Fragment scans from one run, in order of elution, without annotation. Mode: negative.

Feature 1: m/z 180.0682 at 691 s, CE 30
big peaks (> 40 %): m/z 79.9569
small peaks (≤ 10 %): m/z 41.9989, 59.0156, 61.9892, 65.9989, 66.0121, 94.9862, 95.9776, 99.9499, 108.0423, 109.0247, 121.0278, 135.0501, 138.0132, 150.0284, 151.0230

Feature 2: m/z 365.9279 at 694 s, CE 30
big peaks (> 40 %): m/z 265.1459
mid-size peaks (10–40 %): m/z 61.9888, 126.0568, 175.0298, 195.9031, 248.9825
small peaks (≤ 10 %): m/z 59.0165, 59.9848, 96.9597, 98.0231, 116.9289, 121.9475, 146.9662, 168.0651, 195.8941, 285.0518, 333.9174

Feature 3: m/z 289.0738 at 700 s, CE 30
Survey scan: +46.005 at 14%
big peaks (> 40 %): m/z 161.0583, 188.9413
mid-size peaks (10–40 %): m/z 59.0147, 61.9852, 61.9930, 256.2288

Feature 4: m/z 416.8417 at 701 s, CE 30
big peaks (> 40 %): m/z 59.0152, 188.9346, 194.9075, 294.8953, 310.8797
mid-size peaks (10–40 %): m/z 116.9258, 116.9372, 119.9473

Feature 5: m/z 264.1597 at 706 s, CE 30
big peaks (> 40 %): m/z 59.0149, 61.9898, 178.0476, 264.1564
mid-size peaks (10–40 %): m/z 45.9955, 126.0577, 157.9526, 179.0579
small peaks (≤ 10 %): m/z 41.9985, 79.9586, 80.9618, 116.9348, 222.9751

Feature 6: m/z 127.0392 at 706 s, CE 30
big peaks (> 40 %): m/z 41.9986
mid-size peaks (10–40 %): m/z 41.0039, 41.0157, 45.0007, 57.9752, 59.0124, 79.9592
small peaks (≤ 10 %): m/z 61.9890, 99.9230

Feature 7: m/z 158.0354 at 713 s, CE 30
big peaks (> 40 %): m/z 61.9889
small peaks (≤ 10 %): m/z 41.9991, 45.9954, 59.0134, 60.0189, 97.9335, 99.9231, 142.0273

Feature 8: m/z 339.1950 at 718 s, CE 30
big peaks (> 40 %): m/z 339.1976
mid-size peaks (10–40 %): m/z 61.9873
small peaks (≤ 10 %): m/z 41.9981, 59.0149, 60.9934, 121.0336, 159.0596, 183.0124, 196.0626, 225.1311, 255.2323, 264.9700, 265.1596, 276.8894

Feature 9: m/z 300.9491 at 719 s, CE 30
big peaks (> 40 %): m/z 248.9743
mid-size peaks (10–40 %): m/z 254.9679
small peaks (≤ 10 %): m/z 59.0141, 61.9880, 116.9300, 121.0097, 130.9930, 140.0021, 220.8954, 233.0266, 282.9537

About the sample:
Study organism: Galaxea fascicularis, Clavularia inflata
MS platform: ABI Sciex 6600 TripleTOF
Study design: Two symbiotic corals, the stony coral Galaxea fascicularis and the soft coral Clavularia inflata, were exposed to acute heat stress (33 °C for 72 h) or kept at 27 °C. Whole holobiont metabolomes were compared to identify lineage-specific thermal responses.
Time: 72 h
Material: whole coral holobiont
Treatment: control (27 °C)
Method: HILIC, negative mode
Study: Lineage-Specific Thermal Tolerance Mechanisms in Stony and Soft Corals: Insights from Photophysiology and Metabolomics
